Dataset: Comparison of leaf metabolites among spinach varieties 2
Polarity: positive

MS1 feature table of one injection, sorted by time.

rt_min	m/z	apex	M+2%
0.62	235.181	7.6e4	-
0.62	811.919	6.6e4	-
1.30	235.181	8.1e4	-
1.41	235.181	5.7e4	-
2.00	235.181	9.8e4	-
2.33	235.181	6.9e4	-
3.47	235.181	4.9e4	-
3.89	235.181	5.6e4	-
4.12	235.181	7.1e4	1
4.35	235.181	4.5e4	-
4.92	235.181	5.2e4	1
5.15	235.181	4.7e4	-
5.62	235.181	4.7e4	-
5.85	235.181	5.0e4	-
6.16	609.284	1.3e6	-
6.16	378.037	9.1e5	-
6.16	376.041	8.8e5	-
6.16	810.421	6.9e5	-
6.16	235.182	3.5e5	-
6.23	520.224	2.2e5	-
6.26	455.117	7.4e4	-
6.26	564.214	4.1e4	-
6.29	417.161	2.3e5	-
6.38	425.261	1.3e5	-
6.41	691.041	2.9e5	-
6.41	552.838	2.1e5	-
6.41	789.760	2.0e5	-
6.41	502.582	1.5e5	-
6.41	614.254	1.4e5	-
6.41	460.700	1.3e5	-
6.41	118.086	1.1e5	-
6.41	394.882	9.6e4	-
6.41	368.572	8.3e4	-
6.41	502.575	8.0e4	-
6.41	460.692	7.8e4	-
6.41	425.253	6.1e4	-
6.41	614.290	5.6e4	-
6.41	691.075	4.7e4	-
6.41	223.511	4.7e4	-
6.44	352.245	5.9e5	-
6.44	469.324	4.2e5	-
6.44	1105.645	1.8e5	-
6.44	614.277	1.8e5	-
6.44	921.376	1.7e5	-
6.44	394.893	1.4e5	-
6.44	394.887	1.4e5	-
6.44	552.848	1.3e5	-
6.44	118.087	1.1e5	-
6.44	502.590	1.1e5	-
6.44	691.025	1.0e5	-
6.44	368.567	1.0e5	-
6.44	368.556	9.7e4	-
6.44	614.246	9.5e4	-
6.44	368.562	9.5e4	-
6.44	327.693	8.3e4	-
6.44	502.570	6.6e4	-
6.44	789.736	6.5e4	-
6.44	394.877	6.2e4	-
6.44	127.333	5.6e4	-
6.44	552.824	5.4e4	-
6.44	345.527	4.8e4	-
6.44	325.201	4.4e4	-
6.47	235.165	2.3e5	-
6.47	691.056	1.7e5	-
6.47	921.388	1.1e5	-
6.47	327.689	4.1e4	-
6.50	552.855	1.3e5	-
6.50	789.778	1.3e5	-
6.50	502.596	8.8e4	-
6.50	460.714	8.7e4	-
6.59	509.208	1.6e5	-
6.59	255.108	1.4e5	-
6.59	293.064	8.9e4	-
6.59	635.180	4.2e4	-
6.59	495.115	4.0e4	-
6.67	458.187	1.6e5	-
6.67	723.195	1.1e5	-
6.67	691.041	5.2e4	-
6.67	614.260	4.9e4	-
6.67	789.753	4.1e4	-
6.67	394.885	4.0e4	-
6.70	325.114	1.4e5	-
6.70	685.240	7.3e4	-
6.70	1027.355	4.8e4	-
6.70	1065.311	4.7e4	-
6.74	381.080	1.5e5	7
6.74	360.151	9.2e4	-
6.74	702.266	6.5e4	-
6.82	235.181	4.2e4	-
6.93	263.017	7.9e4	-
6.93	335.065	7.1e4	-
6.96	287.124	7.3e4	-
7.12	255.098	7.5e4	-
7.14	348.071	3.2e5	-
7.14	664.117	1.0e5	-
7.17	307.084	3.3e5	-
7.17	691.053	6.8e4	-
7.17	614.272	6.3e4	-
7.17	552.846	5.4e4	-
7.17	789.770	5.0e4	-
7.17	325.044	4.5e4	-
7.17	394.893	3.8e4	-
7.17	1105.659	3.8e4	-
7.19	691.074	4.9e4	-
7.22	614.286	4.4e4	-
7.22	614.293	4.4e4	-
7.28	235.181	6.5e4	-
7.28	691.046	5.8e4	-
7.28	789.764	4.7e4	-
7.42	308.092	7.5e4	-
7.56	691.058	4.0e4	-
7.58	235.181	6.6e4	-
8.02	235.181	6.3e4	-
8.14	235.181	6.9e4	-
8.67	235.181	5.9e4	-
9.01	235.181	5.8e4	-
9.16	235.181	5.3e4	-
9.29	235.181	5.6e4	-
9.54	235.181	5.8e4	-
9.82	235.181	5.8e4	-
9.95	235.181	5.9e4	-
9.98	348.071	8.8e4	-
10.01	308.092	2.2e5	-
10.88	235.181	6.2e4	-
11.07	235.181	5.9e4	-
11.45	235.181	6.1e4	-
11.66	307.084	5.0e5	-
11.68	613.160	2.0e5	-
11.97	235.181	5.8e4	-
12.04	245.077	5.6e4	-
12.17	346.055	6.0e4	-
12.26	348.071	5.5e4	-
12.28	235.181	7.1e4	-
12.31	540.613	5.0e4	-
12.37	380.033	4.9e4	-
12.47	691.035	4.5e4	-
12.53	268.105	1.1e6	1
12.53	614.248	5.4e4	-
12.53	552.823	4.8e4	-
12.53	394.877	4.2e4	-
12.68	235.181	6.2e4	-
12.83	284.100	1.2e5	-
12.89	540.947	5.2e4	-
12.95	811.919	4.4e4	-
13.02	235.181	6.7e4	-
13.18	235.181	5.0e4	-
13.33	235.181	6.3e4	-
13.49	235.181	7.1e4	-
13.52	334.162	4.6e4	-
13.65	235.181	7.8e4	-
13.96	235.181	7.3e4	-
14.54	235.181	8.5e4	-
14.63	235.181	8.8e4	-
14.71	166.086	6.3e4	-
14.71	166.087	5.4e4	-
14.71	373.171	5.3e4	-
14.77	614.259	4.2e4	-
14.77	691.037	4.1e4	-
14.80	691.024	4.2e4	-
15.01	380.033	5.6e4	-
15.11	540.947	4.5e4	-
15.14	235.181	9.4e4	-
15.38	235.181	7.6e4	-
15.45	235.181	8.7e4	-
15.73	540.613	7.0e4	-
15.86	811.917	5.8e4	-
15.89	235.181	9.0e4	-
15.89	540.947	5.1e4	-
16.27	235.181	1.1e5	-
16.49	465.202	9.7e4	-
16.52	540.947	5.2e4	-
16.54	235.181	7.2e4	-
16.63	346.161	4.2e4	-
16.63	614.256	3.9e4	-
16.63	691.036	3.8e4	-
16.82	811.918	5.9e4	-
16.85	235.181	9.8e4	-
16.88	614.274	4.7e4	-
16.94	235.181	1.1e5	-
17.06	307.807	4.1e5	-
17.06	461.206	1.2e5	-
17.06	447.191	5.0e4	-
17.06	691.054	4.8e4	-
17.06	614.267	4.2e4	-
17.06	552.847	3.9e4	-
17.09	298.463	9.9e4	-
17.14	691.045	4.0e4	-
17.17	205.097	5.2e4	-
17.25	235.181	1.0e5	-
17.28	633.516	1.4e5	-
17.28	633.716	9.6e4	-
17.28	633.917	9.1e4	-
17.28	633.315	7.5e4	-
17.28	634.118	5.2e4	-
17.90	540.947	6.1e4	-
18.05	235.181	1.1e5	-
18.19	340.830	7.2e5	-
18.19	510.740	2.4e5	-
18.19	331.486	1.9e5	-
18.19	496.724	8.6e4	-
